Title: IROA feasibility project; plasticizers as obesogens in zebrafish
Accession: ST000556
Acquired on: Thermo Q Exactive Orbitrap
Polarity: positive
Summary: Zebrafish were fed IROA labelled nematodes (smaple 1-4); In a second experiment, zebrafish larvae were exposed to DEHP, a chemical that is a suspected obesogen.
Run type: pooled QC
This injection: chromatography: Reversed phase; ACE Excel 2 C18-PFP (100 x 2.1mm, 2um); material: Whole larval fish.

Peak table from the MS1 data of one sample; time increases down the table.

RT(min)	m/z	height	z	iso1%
2.45	140.152	1.6e5	-	-
2.45	164.147	1.6e5	-	-
2.46	104.107	2.7e5	-	-
2.47	75.031	2.7e5	-	-
2.47	83.060	1.1e6	-	-
2.47	285.178	2.2e5	-	-
2.47	170.057	1.3e5	-	-
2.48	176.065	3.5e5	-	-
2.48	160.103	3.3e5	-	-
2.48	263.196	2.7e5	-	-
2.48	91.113	1.4e6	-	-
2.48	137.118	4.7e5	-	-
2.48	432.238	2.2e5	-	-
2.48	73.028	1.5e5	-	-
2.48	89.035	1.8e5	-	-
2.48	176.091	1.8e5	-	-
2.48	70.013	6.3e5	-	-
2.48	216.054	3.9e5	-	-
2.50	140.126	1.4e5	-	-
2.50	132.144	1.4e6	1	7
2.50	131.944	2.7e5	-	-
2.51	70.013	6.5e5	-	-
2.51	132.262	2.2e5	-	-
2.51	81.521	6.0e5	-	-
2.52	110.009	2.3e5	-	-
2.53	100.033	2.1e5	-	-
2.54	91.113	6.7e5	-	-
2.55	188.054	1.5e5	-	-
2.56	157.097	5.8e5	1	10
2.56	166.072	4.8e5	-	-
2.56	130.086	5.1e5	-	-
2.57	111.092	1.4e5	-	-
2.59	132.141	1.8e5	-	-
2.62	173.078	2.0e5	1	7
2.62	81.521	4.0e5	-	-
2.62	128.019	4.0e5	-	-
2.62	92.522	1.7e5	-	-
2.64	294.155	2.3e5	1	14
2.67	98.984	3.1e5	-	-
2.73	171.534	1.0e6	2	13
